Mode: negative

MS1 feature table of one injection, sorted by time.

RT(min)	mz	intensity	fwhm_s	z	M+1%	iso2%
2.43	140.896	1.7e1	7	-	-	-
2.43	321.769	7.1e0	5	-	-	-
2.45	303.786	1.6e1	9	-	-	-
2.45	145.895	1.5e1	9	-	-	-
2.47	238.868	9.1e0	15	-	-	-
2.50	220.825	1.4e1	14	-	-	-
2.52	163.885	7.1e0	11	-	-	-
2.53	300.781	1.5e1	13	-	-	-
2.55	148.899	1.5e1	29	-	-	-
2.55	134.864	8.1e0	8	-	-	-
2.57	190.886	1.6e1	20	-	-	-
2.58	242.864	9.7e0	9	-	-	-
2.58	222.822	6.1e0	4	-	-	-
2.62	140.898	1.8e1	61	-	-	-
2.64	308.779	2.1e1	6	-	-	-
2.64	247.939	1.8e1	5	-	-	-
2.64	307.779	1.5e1	11	-	-	-
2.64	188.884	9.1e0	10	-	-	-
2.64	115.920	7.7e0	27	-	-	-
2.64	392.844	7.1e0	8	-	-	-
2.64	307.864	6.1e0	11	-	-	-
2.67	189.882	6.1e0	12	-	-	-
2.67	317.751	4.1e0	8	-	-	-
2.67	154.946	4.1e0	8	-	-	-
2.69	246.859	1.3e1	10	-	-	-
2.69	178.836	1.1e1	8	-	-	-
2.70	273.795	4.2e0	7	-	-	-
2.72	145.896	1.5e1	6	-	-	-
2.72	240.863	1.5e1	16	-	-	-
2.72	137.008	1.3e1	8	-	-	-
2.72	394.820	9.1e0	7	-	-	-
2.74	134.869	6.5e0	9	-	-	-
2.74	352.845	6.1e0	6	-	-	-
2.77	219.822	7.1e0	11	-	-	-
2.77	358.717	6.3e0	9	-	-	-
2.77	236.869	6.1e0	6	-	-	-
2.79	146.932	8.1e0	7	-	-	-
2.79	103.919	8.1e0	8	-	-	-
2.81	247.934	1.7e1	34	-	-	-
2.81	242.859	9.1e0	14	-	-	-
2.82	132.868	1.0e1	9	-	-	-
2.82	342.841	5.7e0	12	-	-	-
2.84	143.897	2.2e1	46	-	-	-
2.84	134.864	9.1e0	12	-	-	-
2.86	233.817	5.6e0	10	-	-	-
2.87	137.008	1.5e1	7	-	-	-
2.87	446.673	4.1e0	11	-	-	-
2.91	145.899	1.4e1	8	-	-	-
2.91	188.885	1.0e1	5	-	-	-
2.96	320.758	9.1e0	8	-	-	-
2.98	218.821	1.0e1	11	-	-	-
2.98	450.750	3.7e0	7	-	-	-
2.99	496.723	8.1e0	9	-	-	-
2.99	500.632	4.1e0	10	-	-	-
2.99	577.574	3.0e0	8	-	-	-
3.01	142.897	1.9e1	4	-	-	-
3.01	174.863	1.0e1	7	-	-	-
3.03	102.933	1.2e1	15	-	-	-
3.03	234.818	6.1e0	7	-	-	-
3.04	308.784	2.2e1	12	-	-	-
3.06	202.888	1.0e1	9	-	-	-
3.06	306.870	5.1e0	5	-	-	-
3.08	240.860	1.2e1	6	-	-	-
3.11	148.901	1.7e1	24	-	-	-
3.11	103.918	6.1e0	12	-	-	-
3.13	220.830	9.1e0	13	-	-	-
3.16	134.865	9.4e0	8	-	-	-
3.16	187.889	7.1e0	8	-	-	-
3.20	217.829	1.0e1	13	-	-	-
3.21	784.147	1.8e1	10	-	-	-
3.23	784.131	1.7e1	9	-	-	-
3.25	305.782	2.1e1	6	-	-	-
3.25	218.825	1.1e1	8	-	-	-
3.26	136.860	3.0e0	5	-	-	-
3.32	137.009	1.2e1	5	-	-	-
3.32	216.825	9.1e0	7	-	-	-
3.33	308.784	2.0e1	7	-	-	-
3.35	144.894	2.2e1	10	-	-	-
3.37	307.792	9.9e0	10	-	-	-
3.40	116.928	1.9e1	85	-	-	-
3.43	303.776	1.4e1	10	-	-	-
3.43	240.866	1.1e1	6	-	-	-
3.45	142.893	1.8e1	4	-	-	-
3.45	299.783	1.1e1	8	-	-	-
3.47	784.138	1.0e1	5	1	50	-
3.50	187.886	1.2e1	9	-	-	-
3.52	148.900	1.5e1	14	-	-	-
3.52	190.888	1.3e1	13	-	-	-
3.52	244.850	1.0e1	14	-	-	-
3.54	243.808	6.0e0	11	-	-	-
3.55	187.889	6.1e0	7	-	-	-
3.57	163.889	8.1e0	10	-	-	-
3.59	240.858	1.4e1	12	-	-	-
3.59	318.766	8.1e0	6	-	-	-
3.61	143.896	2.2e1	24	-	-	-
3.62	144.896	2.1e1	7	-	-	-
3.62	116.924	1.5e1	8	-	-	-
3.64	305.783	2.1e1	10	-	-	-
3.64	247.938	1.1e1	10	-	-	-
3.66	301.786	1.4e1	15	-	-	-
3.66	190.932	7.3e0	13	-	-	-
3.67	142.899	1.2e1	8	-	-	-
3.69	136.861	6.1e0	12	-	-	-
3.74	176.852	9.3e0	8	-	-	-
3.76	142.893	1.6e1	11	-	-	-
3.76	178.841	1.5e1	10	-	-	-
3.76	134.863	1.4e1	15	-	-	-
3.76	102.952	1.2e1	8	-	-	-
3.78	306.784	1.7e1	12	-	-	-
3.78	148.898	1.5e1	17	-	-	-
3.79	304.781	1.9e1	12	-	-	-
3.79	388.817	6.1e0	9	-	-	-
3.83	246.860	1.5e1	8	-	-	-
3.84	247.938	9.1e0	9	-	-	-
3.91	132.871	1.0e1	10	-	-	-
3.93	101.967	8.1e0	15	-	-	-
3.98	178.840	1.3e1	9	-	-	-
4.00	607.101	2.0e1	6	-	-	-
4.00	244.854	1.0e1	8	-	-	-
4.01	220.825	9.1e0	12	-	-	-
4.03	137.007	1.6e1	18	-	-	-
4.03	717.250	1.4e1	7	-	-	-
4.03	240.865	1.2e1	8	-	-	-
4.03	188.885	8.1e0	5	-	-	-
4.06	304.782	2.2e1	5	-	-	-
4.10	143.897	1.8e1	16	-	-	-
4.10	142.890	1.6e1	8	-	-	-
4.12	756.184	1.4e1	10	-	-	-
4.12	307.788	1.3e1	5	-	-	-
4.12	100.931	5.1e0	7	-	-	-
4.13	667.179	1.6e1	7	-	-	-
4.13	242.864	8.3e0	7	-	-	-
4.15	250.944	2.1e1	12	-	-	-
4.15	303.784	1.5e1	9	-	-	-
4.15	154.945	6.1e0	10	-	-	-
4.20	302.778	1.2e1	8	-	-	-
4.20	115.919	8.1e0	9	-	-	-
4.23	452.934	2.0e1	6	-	-	-
4.25	718.029	1.9e1	4	-	-	-
4.25	132.866	1.3e1	13	-	-	-
4.25	137.005	1.3e1	5	-	-	-
4.27	140.900	1.7e1	13	-	-	-
4.29	102.949	1.5e1	8	-	-	-
4.30	148.899	1.5e1	21	-	-	-
4.30	308.780	9.1e0	10	-	-	-
4.32	299.779	9.1e0	15	-	-	-
4.34	178.840	2.0e1	10	-	-	-
4.34	243.812	8.1e0	9	-	-	-
4.34	262.812	5.1e0	8	-	-	-
4.37	144.893	2.2e1	9	-	-	-
4.37	307.783	1.5e1	11	-	-	-
4.37	142.897	1.3e1	21	-	-	-
4.39	137.009	1.4e1	23	-	-	-
4.39	715.270	7.1e0	8	-	-	-
4.40	216.826	7.1e0	10	-	-	-
4.42	250.935	1.8e1	7	-	-	-
4.44	305.781	1.5e1	7	-	-	-
4.44	145.899	1.5e1	14	-	-	-
4.46	140.898	1.7e1	10	-	-	-
4.46	115.918	1.1e1	30	-	-	-
4.47	177.866	5.1e0	10	-	-	-
4.49	103.920	9.1e0	13	-	-	-
4.49	117.927	6.5e0	12	-	-	-
4.49	530.727	6.1e0	8	-	-	-
4.51	394.828	7.6e0	7	-	-	-
4.52	250.940	2.2e1	14	-	-	-
4.52	144.896	2.2e1	13	-	-	-
4.56	190.886	1.4e1	11	-	-	-
4.57	145.897	1.1e1	10	-	-	-
4.59	132.865	1.1e1	13	-	-	-
4.59	163.893	1.0e1	6	-	-	-
4.63	178.842	1.0e1	8	-	-	-
4.64	142.889	1.6e1	4	-	-	-
4.64	148.897	1.1e1	17	-	-	-
4.66	300.777	1.1e1	5	-	-	-
4.69	140.897	1.6e1	7	-	-	-
4.69	247.939	1.4e1	11	-	-	-
4.71	101.965	6.1e0	9	-	-	-
4.71	104.927	5.1e0	8	-	-	-
4.73	176.851	1.3e1	13	-	-	-
4.78	301.784	1.1e1	5	-	-	-
4.83	246.937	1.7e1	10	-	-	-
4.83	187.886	1.5e1	6	-	-	-
4.86	840.971	2.0e1	9	-	-	-
4.88	931.909	2.1e1	7	-	-	-
4.88	188.884	2.1e1	6	-	-	-
4.88	240.862	1.7e1	18	-	-	-
4.88	137.009	1.3e1	43	-	-	-
4.90	146.900	2.1e1	5	-	-	-
4.90	134.866	1.2e1	13	-	-	-
4.91	115.922	1.4e1	13	-	-	-
4.93	309.023	1.4e1	7	-	-	-
4.95	227.935	1.4e1	3	-	-	-
4.97	188.888	1.4e1	8	-	-	-
4.98	845.247	1.6e1	7	-	-	-
5.00	250.940	1.9e1	20	-	-	-
5.02	140.894	1.4e1	8	-	-	-
5.03	238.868	8.1e0	5	-	-	-
5.05	246.932	1.8e1	29	-	-	-
5.08	304.780	1.4e1	11	-	-	-
